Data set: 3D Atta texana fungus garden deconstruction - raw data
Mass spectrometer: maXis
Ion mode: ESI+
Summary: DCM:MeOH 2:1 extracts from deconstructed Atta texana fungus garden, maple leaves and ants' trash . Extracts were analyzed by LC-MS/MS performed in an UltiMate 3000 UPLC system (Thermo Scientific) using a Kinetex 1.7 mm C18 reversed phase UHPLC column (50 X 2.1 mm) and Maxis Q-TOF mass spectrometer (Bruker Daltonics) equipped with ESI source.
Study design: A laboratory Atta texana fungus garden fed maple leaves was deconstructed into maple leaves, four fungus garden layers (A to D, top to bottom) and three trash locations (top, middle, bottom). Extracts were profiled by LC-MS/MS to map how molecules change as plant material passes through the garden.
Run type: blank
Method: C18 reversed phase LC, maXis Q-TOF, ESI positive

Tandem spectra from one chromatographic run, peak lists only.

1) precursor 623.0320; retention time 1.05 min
540.007/1000  623.032/997  477.990/395  558.017/331  393.971/233  475.995/226  455.986/182  415.972/152  413.977/141  351.961/104  541.010/104  331.953/103  289.942/58  457.983/56

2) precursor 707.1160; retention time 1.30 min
622.027/1000  644.003/200  540.013/112  623.037/61  602.018/58  418.070/46  393.980/42  645.003/41  624.036/36  217.090/33  524.969/33  323.047/31  331.953/31  378.878/30

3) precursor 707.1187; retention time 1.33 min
622.028/1000  644.012/233  602.015/122  623.040/83  304.038/68  540.009/66  175.036/65  413.273/59  326.955/54  225.058/52  277.099/51  621.907/51  292.037/48  432.961/48

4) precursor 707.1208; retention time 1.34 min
622.030/1000  644.004/150  623.036/67  558.006/65  461.261/57  209.079/56  390.104/55  352.936/52  176.069/50  317.201/49  478.903/48  685.975/47  521.827/46  624.036/45

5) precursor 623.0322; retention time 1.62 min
540.006/1000  623.032/921  477.989/395  558.016/324  475.994/218  393.972/213  455.986/183  415.973/135  413.978/133  331.954/127  541.010/118  351.961/102  289.944/70  457.983/59

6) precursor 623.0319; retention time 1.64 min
540.006/1000  623.033/880  477.989/390  558.017/313  475.993/252  393.969/239  455.988/222  413.975/157  415.973/141  541.011/126  331.955/119  289.944/84  351.960/78  457.982/69

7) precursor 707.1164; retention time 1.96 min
622.030/1000  644.011/372  645.021/176  602.028/65  530.971/61  254.933/56  448.004/54  145.014/51  286.937/51  580.952/51  617.802/51  406.964/46  558.037/46  399.172/44

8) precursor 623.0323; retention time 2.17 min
540.005/1000  623.032/918  477.989/383  558.017/316  475.994/242  393.971/232  455.987/194  413.976/154  415.972/152  331.954/124  541.008/108  457.983/76  351.960/76  289.944/74

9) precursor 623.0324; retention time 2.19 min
540.006/1000  623.033/969  477.988/418  558.016/354  475.994/267  393.970/244  455.987/211  413.977/158  415.973/127  331.954/121  541.010/118  351.961/106  289.944/67  478.986/60

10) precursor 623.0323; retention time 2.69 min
540.006/1000  623.032/844  477.990/396  558.018/331  393.970/250  475.993/230  455.988/198  413.977/161  331.953/138  415.972/120  351.961/106  541.009/98  289.944/68  457.983/64

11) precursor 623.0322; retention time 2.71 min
623.032/1000  540.005/965  477.988/396  558.017/308  475.994/237  393.970/216  455.987/180  415.972/153  413.978/143  541.011/136  331.953/130  351.960/93  289.944/74  457.983/69

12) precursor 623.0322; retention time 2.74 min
540.005/1000  623.032/956  477.990/454  558.017/371  475.994/255  393.970/249  455.988/222  413.976/153  415.973/146  331.953/122  541.009/110  351.960/85  289.943/84  457.984/60

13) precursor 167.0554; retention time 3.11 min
151.023/1000  124.086/491  103.054/434  167.058/423  120.083/299  133.010/283  152.025/262  108.083/249  114.993/234  147.081/195  104.030/177  139.030/177  139.104/174  150.093/171

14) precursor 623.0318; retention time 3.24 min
540.006/1000  623.031/925  477.989/360  558.016/315  393.970/233  475.993/228  455.987/167  413.976/148  415.972/128  541.009/112  331.953/103  351.960/83  457.981/79  289.942/69

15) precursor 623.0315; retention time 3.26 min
540.006/1000  623.031/949  477.989/453  558.017/337  393.971/271  475.995/262  455.988/205  415.973/153  413.978/153  331.954/130  541.009/119  351.960/99  289.943/76  457.984/66

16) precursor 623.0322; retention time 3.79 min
540.006/1000  623.032/899  477.989/358  558.018/321  393.971/225  475.995/219  455.987/201  413.978/159  331.953/141  415.973/122  541.009/121  351.960/74  289.943/68  457.985/59

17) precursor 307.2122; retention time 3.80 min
171.014/1000  155.018/383  139.025/127  137.012/111  153.003/106  172.019/100  239.109/94  288.121/79  161.095/77  247.086/71  165.089/64  107.047/61  267.150/61  285.017/61

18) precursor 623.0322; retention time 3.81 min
623.032/1000  540.006/963  477.989/388  558.016/316  393.970/212  475.993/206  455.988/188  415.973/142  413.978/125  541.008/117  331.954/105  351.960/69  289.943/61  353.954/56

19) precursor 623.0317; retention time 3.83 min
540.006/1000  623.031/905  477.989/349  558.017/330  393.971/216  455.988/210  475.993/210  415.972/140  413.976/130  331.954/122  541.012/93  351.961/88  289.944/79  457.983/66

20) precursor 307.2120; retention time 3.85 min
171.014/1000  172.014/153  121.013/151  155.021/109  173.009/90  289.146/64  119.001/60  153.003/58  137.010/55  136.121/53  273.191/53  122.013/51  157.102/49  191.036/49

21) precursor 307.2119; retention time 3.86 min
171.014/1000  153.003/215  155.019/212  121.013/131  137.008/128  172.014/113  173.017/85  154.008/81  237.088/79  194.032/72  291.164/72  239.108/63  139.032/59  223.112/56

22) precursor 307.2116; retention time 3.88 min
171.013/1000  155.018/422  137.008/151  239.115/142  172.014/119  121.017/117  173.011/109  157.002/99  153.006/97  223.116/94  201.011/70  224.123/62  221.096/59  123.011/58

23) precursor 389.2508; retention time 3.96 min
389.251/1000  149.023/554  387.234/131  116.061/96  237.029/77  97.068/75  176.119/74  124.125/71  342.048/64  189.023/63  226.041/63  252.154/61  317.204/59  284.962/58

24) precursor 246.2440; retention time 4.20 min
246.242/1000  228.230/242  229.237/57  102.093/56  124.091/51  202.219/46  126.036/42  98.061/37  119.088/34  97.989/29  184.201/28  142.081/28  156.078/28  200.163/27

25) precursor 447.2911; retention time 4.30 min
447.292/1000  149.021/227  226.130/49  161.099/46  173.095/46  277.104/46  161.052/45  314.028/45  331.216/44  357.164/43  227.143/41  109.101/40  150.026/40  181.061/39

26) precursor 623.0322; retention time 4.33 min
540.005/1000  623.032/837  477.989/397  558.017/289  475.993/229  393.970/228  455.989/191  413.976/145  415.971/125  331.953/118  541.007/110  351.960/89  289.943/66  457.985/56

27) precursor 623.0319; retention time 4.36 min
540.006/1000  623.031/872  477.989/415  558.017/362  475.993/229  393.970/221  455.987/209  413.976/162  415.973/151  331.955/130  541.007/114  351.961/93  289.944/76  457.983/69

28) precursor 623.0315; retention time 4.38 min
540.006/1000  623.031/926  477.989/389  558.016/323  393.970/258  455.986/202  475.994/199  413.977/156  415.972/145  541.010/113  331.954/102  351.961/87  289.943/77  457.984/70

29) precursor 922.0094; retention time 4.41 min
922.010/1000  789.981/33  541.306/33  301.157/31  424.018/31  491.192/31  161.140/30  615.357/29  443.361/27  478.246/27  616.336/26  677.957/26  245.162/25  429.119/25

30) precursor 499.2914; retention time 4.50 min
499.288/1000  255.057/82  336.191/82  125.066/81  96.088/75  229.084/68  185.126/67  120.984/65  305.006/64  236.137/62  281.082/62  301.045/62  327.077/62  189.105/60

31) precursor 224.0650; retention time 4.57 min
207.031/1000  191.001/669  209.011/581  169.036/275  167.057/149  192.996/133  208.031/120  192.011/99  170.031/95  106.073/94  205.079/94  117.070/81  177.140/80  210.022/76

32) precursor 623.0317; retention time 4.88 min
540.006/1000  623.031/868  477.989/352  558.016/323  393.971/227  475.993/207  455.988/186  415.973/165  413.975/134  541.007/114  331.953/96  351.960/87  457.983/71  289.943/68

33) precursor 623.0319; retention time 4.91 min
540.006/1000  623.032/908  477.990/371  558.015/361  393.970/238  475.994/210  455.989/175  413.977/171  415.973/144  541.011/123  331.954/122  351.960/79  289.944/59  353.957/54

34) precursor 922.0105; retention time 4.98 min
922.017/1000  346.967/51  375.091/46  467.297/43  251.172/43  301.161/41  789.986/41  133.086/41  413.151/40  804.483/40  274.082/38  323.192/37  622.023/37  204.106/36

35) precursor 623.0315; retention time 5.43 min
623.032/1000  540.005/972  477.988/406  558.016/325  393.970/263  475.994/210  455.987/202  415.973/146  331.952/143  413.977/134  541.008/112  351.961/86  289.943/79  353.953/61

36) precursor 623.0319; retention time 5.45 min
540.007/1000  623.031/918  477.989/392  558.018/327  475.994/248  393.970/223  455.988/194  413.977/163  415.974/144  331.953/137  541.007/115  351.959/93  289.941/73  457.985/60

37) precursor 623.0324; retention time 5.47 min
540.005/1000  623.031/953  477.988/417  558.015/352  475.993/288  393.971/249  455.987/241  413.977/176  415.971/149  541.007/144  331.954/126  351.962/103  289.943/72  457.983/71

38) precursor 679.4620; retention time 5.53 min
679.458/1000  191.110/53  603.048/42  241.088/40  622.019/40  315.178/39  360.214/39  677.382/38  173.125/36  536.995/35  144.981/35  327.069/35  209.018/34  379.222/34

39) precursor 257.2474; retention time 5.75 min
167.072/1000  168.077/161  181.076/135  166.070/108  244.100/59  175.116/50  182.084/45  103.076/44  185.055/37  231.048/37  146.091/36  195.103/35  181.101/35  153.064/34

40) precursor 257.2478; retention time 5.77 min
167.073/1000  188.085/255  166.066/228  135.118/73  183.095/56  203.119/53  134.051/52  182.090/52  156.154/51  129.069/49  153.003/49  139.055/48  133.048/46  197.019/45

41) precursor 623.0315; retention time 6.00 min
540.006/1000  623.033/868  477.990/386  558.016/322  393.969/236  475.994/227  455.988/175  413.977/141  415.973/140  331.953/123  541.010/92  351.960/83  457.982/67  395.968/53

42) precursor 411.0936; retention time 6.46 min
411.093/1000  227.040/402  225.045/250  226.043/155  228.039/143  301.059/117  302.059/101  300.061/70  229.035/67  224.062/66  209.035/54  223.062/48  149.043/44  299.059/31

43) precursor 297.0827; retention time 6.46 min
283.031/1000  266.999/462  284.032/265  225.044/257  281.052/235  265.019/219  285.028/132  268.000/111  282.053/78  226.045/67  268.998/57  227.042/51  266.024/49  248.988/42

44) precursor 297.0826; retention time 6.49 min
283.029/1000  281.051/410  267.001/290  285.027/217  284.030/158  265.021/141  267.998/112  226.048/111  225.043/109  121.101/99  228.018/90  229.004/90  125.130/79  191.070/75

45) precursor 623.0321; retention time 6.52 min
540.006/1000  623.032/997  477.989/430  558.018/319  475.993/276  393.970/271  455.987/211  415.973/160  413.977/158  331.956/148  541.009/119  351.960/88  287.947/63  457.981/61

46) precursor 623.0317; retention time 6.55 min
623.032/1000  540.005/979  477.989/397  558.016/314  393.971/268  475.994/209  455.987/201  415.971/178  413.976/158  331.954/130  541.006/122  351.960/105  457.982/70  289.945/68

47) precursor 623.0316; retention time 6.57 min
540.006/1000  623.033/967  477.988/406  558.016/331  475.993/225  393.970/217  455.987/177  415.972/142  541.009/132  413.979/130  331.954/108  289.944/86  457.985/86  351.960/80

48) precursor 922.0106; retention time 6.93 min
922.014/1000  147.116/103  167.064/76  133.089/66  265.083/63  115.043/59  789.988/57  208.142/53  239.241/53  147.045/51  189.116/49  217.127/48  163.034/48  210.117/48

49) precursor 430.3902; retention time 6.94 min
311.294/1000  344.979/146  430.388/111  312.297/93  345.980/63  240.983/52  156.998/46  326.967/36  346.967/34  109.099/29  313.296/25  229.003/21  120.101/20

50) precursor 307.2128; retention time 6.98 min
171.014/1000  155.019/278  137.008/218  172.013/111  157.008/74  239.111/74  121.014/72  153.003/70  149.025/69  173.005/66  305.151/57  194.036/50  109.102/50  224.118/41

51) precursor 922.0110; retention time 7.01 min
922.013/1000  163.115/63  393.101/59  320.187/57  323.113/52  327.264/52  184.075/50  243.029/50  383.297/47  225.160/46  411.345/46  199.174/44  340.997/44  377.129/44

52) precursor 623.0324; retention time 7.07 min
540.005/1000  623.032/931  477.989/413  558.017/299  393.970/274  475.993/249  455.988/202  415.973/142  413.977/123  331.953/112  351.961/106  541.010/91  353.955/63  289.945/62

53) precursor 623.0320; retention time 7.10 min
540.005/1000  623.031/999  477.990/367  558.016/322  393.971/231  475.992/220  455.986/212  415.974/158  413.978/136  331.954/122  541.010/108  351.960/88  289.944/86  457.988/62

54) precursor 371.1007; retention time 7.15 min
285.011/1000  299.059/397  268.980/296  266.997/267  286.008/226  303.019/226  167.054/113  281.050/112  283.030/109  149.044/89  226.041/69  304.033/60  355.065/54  267.993/53

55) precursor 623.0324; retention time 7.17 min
623.033/1000  540.006/923  558.019/314  477.989/310  475.992/237  393.972/196  455.987/190  413.976/140  415.970/131  331.954/104  541.008/89  351.961/73  457.984/63  395.966/53

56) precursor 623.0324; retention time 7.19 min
540.007/1000  623.031/977  477.988/392  558.016/318  393.972/271  455.987/241  475.993/241  331.954/160  415.972/137  413.976/119  541.006/113  351.961/93  289.943/84  329.958/74

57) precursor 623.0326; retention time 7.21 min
540.005/1000  623.032/959  477.989/383  558.017/348  475.992/269  393.972/255  455.987/201  413.976/146  331.953/140  415.972/128  541.011/109  351.959/106  289.942/74  353.953/62

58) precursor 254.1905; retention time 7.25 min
254.191/1000  120.081/312  196.112/267  170.093/234  134.094/115  212.142/112  169.084/108  135.103/83  105.073/56  229.004/51  195.143/49  153.065/47  167.149/44  175.111/44

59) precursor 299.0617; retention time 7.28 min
299.064/1000  283.030/594  266.998/333  225.042/192  268.001/183  281.055/174  284.038/139  268.996/115  285.023/109  265.020/103  282.052/67  248.985/62  228.997/54  227.032/53

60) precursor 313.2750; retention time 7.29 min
283.030/1000  225.042/931  266.999/803  299.061/743  300.063/277  267.999/248  284.031/244  265.019/222  285.026/173  227.022/152  281.051/143  226.042/135  301.061/132  207.032/117

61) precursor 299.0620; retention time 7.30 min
299.063/1000  283.031/633  266.998/357  281.050/248  225.042/217  284.030/166  285.028/163  267.999/103  268.995/87  265.022/85  266.022/74  226.040/72  282.052/72  227.021/58

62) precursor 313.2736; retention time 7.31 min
266.998/1000  283.030/994  225.043/856  299.062/811  284.031/415  268.002/319  226.042/214  265.020/208  285.024/207  300.060/184  227.023/151  248.991/147  268.995/121  281.053/103

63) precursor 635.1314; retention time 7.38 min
635.131/1000  633.458/398  358.070/255  301.062/233  357.071/180  223.060/173  355.072/157  225.044/122  300.072/83  224.065/81  299.076/81  302.057/78  361.016/75  285.009/73

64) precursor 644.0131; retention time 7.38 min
171.013/1000  155.020/346  391.308/202  137.009/178  392.310/165  172.018/125  121.013/94  393.306/88  644.019/86  389.299/82  173.031/77  200.135/73  149.125/73  107.950/72

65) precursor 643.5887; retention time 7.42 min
171.014/1000  391.299/484  155.019/372  392.312/189  153.002/179  172.011/132  121.015/119  643.583/110  147.115/84  137.001/75  641.463/59  177.089/59  249.113/55  304.096/53

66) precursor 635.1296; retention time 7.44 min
635.129/1000  301.063/164  357.067/161  300.065/84  223.065/78  225.054/77  299.059/75  358.065/70  355.074/67  356.068/60  226.040/53  286.004/51  359.024/50  224.061/47

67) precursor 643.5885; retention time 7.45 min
171.015/1000  155.020/330  391.302/277  172.012/184  121.014/120  172.995/94  153.005/86  359.297/71  407.304/69  392.316/64  350.659/63  139.026/62  408.295/54  293.021/52

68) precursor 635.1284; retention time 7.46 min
635.130/1000  357.068/204  301.064/187  355.068/124  356.065/111  633.461/99  223.065/92  167.058/84  299.058/80  633.133/80  360.028/74  300.046/61  145.104/59  359.025/56

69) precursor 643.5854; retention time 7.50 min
171.013/1000  391.307/376  155.018/359  121.012/140  172.013/99  173.010/98  392.311/90  156.020/81  144.089/69  137.009/67  199.110/62  156.998/60  99.990/54  367.292/54

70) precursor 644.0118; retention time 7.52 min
171.014/1000  391.302/247  155.019/176  153.007/100  392.309/82  156.018/80  137.007/55  644.005/49  173.019/48  121.102/46  170.985/45  375.171/45  641.511/45  219.119/44

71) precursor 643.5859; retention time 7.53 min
171.014/1000  391.303/370  172.014/187  121.012/183  137.007/130  155.020/130  393.303/123  392.302/81  643.581/74  145.097/50  119.085/46  258.116/42  193.074/41  413.224/39

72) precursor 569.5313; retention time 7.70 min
569.533/1000  317.252/209  331.300/80  313.291/80  117.073/60  131.086/57  117.038/47  551.520/39  553.502/35  318.253/33  99.061/26  147.083/26  121.069/23  149.096/23

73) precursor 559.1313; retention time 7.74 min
559.131/1000  301.060/184  287.008/149  227.041/141  225.045/138  357.066/132  223.063/131  299.062/120  300.061/88  224.064/85  286.010/77  226.043/75  358.069/69  356.071/68

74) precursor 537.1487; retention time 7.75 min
285.009/1000  299.062/893  225.044/771  355.073/750  223.064/623  300.062/257  356.070/225  286.012/174  267.001/164  167.055/147  303.023/124  226.045/118  281.050/111  207.039/97

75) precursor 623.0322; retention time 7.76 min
540.006/1000  623.032/910  477.989/329  558.016/292  393.971/236  475.992/230  455.988/196  541.009/121  413.976/116  331.953/104  415.972/100  351.959/99  289.943/88  291.939/70

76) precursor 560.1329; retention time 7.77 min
560.128/1000  300.062/185  225.061/165  228.045/132  300.143/130  302.065/127  224.061/122  355.080/117  249.144/111  257.111/106  303.028/105  359.059/101  557.311/98  358.068/89

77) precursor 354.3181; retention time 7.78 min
117.072/1000  99.063/525  131.091/494  97.049/332  313.290/261  118.077/192  145.104/188  135.081/178  285.013/173  132.089/131  147.086/128  101.040/126  314.296/114  331.300/112

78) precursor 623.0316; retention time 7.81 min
540.006/1000  623.032/871  477.989/373  558.014/292  475.992/201  455.988/154  415.971/152  393.970/139  413.977/131  331.950/104  541.007/97  373.967/66  351.961/62  289.943/59

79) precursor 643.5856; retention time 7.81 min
171.013/1000  391.306/242  155.019/216  153.006/136  172.010/117  121.011/89  137.010/75  643.593/74  641.941/68  392.302/53  156.996/46  373.299/42  625.573/37  241.143/33

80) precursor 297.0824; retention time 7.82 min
283.030/1000  266.999/623  225.043/338  284.031/285  281.052/257  265.021/162  285.029/141  282.053/103  268.000/95  268.995/83  248.986/66  226.043/61  227.033/52  266.024/38

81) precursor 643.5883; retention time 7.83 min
171.015/1000  391.308/267  155.018/176  172.016/100  137.010/74  173.009/72  153.007/69  392.306/58  138.013/50  167.054/49  121.015/47  641.442/43  151.146/42  641.939/41

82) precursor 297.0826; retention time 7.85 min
283.031/1000  267.000/573  225.043/347  281.050/262  284.032/233  265.020/188  267.999/120  285.030/100  282.051/62  226.043/55  227.022/52  268.997/49  229.003/48  266.022/48

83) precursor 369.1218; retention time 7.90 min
167.056/1000  299.062/710  283.031/298  149.045/211  300.062/145  281.051/143  168.056/122  301.058/105  225.042/104  147.066/95  266.999/85  285.025/73  284.030/68  265.022/41

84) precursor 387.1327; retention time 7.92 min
167.055/1000  299.060/730  283.030/270  149.045/213  168.058/211  300.065/188  225.042/154  281.049/130  169.053/114  147.066/84  301.056/83  165.076/66  265.023/60  268.981/55

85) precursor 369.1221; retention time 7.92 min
167.055/1000  299.063/571  149.045/283  147.068/250  268.975/169  300.060/148  283.040/137  168.055/127  281.052/126  285.011/105  265.024/98  325.330/91  225.038/85  267.007/81

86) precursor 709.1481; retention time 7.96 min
709.147/1000  357.068/377  361.031/161  356.069/159  223.063/149  358.067/145  355.070/143  299.065/123  301.060/110  225.044/102  359.029/86  225.063/86  287.008/83  431.092/78

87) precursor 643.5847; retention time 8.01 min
171.014/1000  391.306/280  155.018/140  137.007/136  121.013/100  173.008/98  392.302/93  172.012/81  156.996/73  643.579/55  157.019/50  641.426/48  389.281/37  195.031/36

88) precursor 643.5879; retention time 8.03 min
171.014/1000  391.304/333  172.015/167  155.019/161  121.014/119  153.002/105  643.584/70  173.007/48  392.314/46  389.293/38  157.021/33  111.084/31  230.052/28  232.152/28

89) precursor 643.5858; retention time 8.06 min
171.014/1000  391.305/438  155.020/261  392.311/189  643.586/124  137.007/95  393.309/78  172.011/72  121.014/62  153.003/52  156.017/49  173.021/47  373.293/47  139.025/45

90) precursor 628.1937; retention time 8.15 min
355.068/1000  171.014/885  223.065/658  299.061/500  285.010/493  356.073/351  225.041/316  360.028/261  300.061/253  172.015/228  359.032/220  224.062/216  429.086/201  357.068/192

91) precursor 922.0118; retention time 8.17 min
922.013/1000  123.086/92  515.241/91  521.257/76  461.371/76  251.120/74  919.673/73  608.481/71  901.548/69  491.188/67  229.157/65  599.499/63  507.234/62  208.062/62
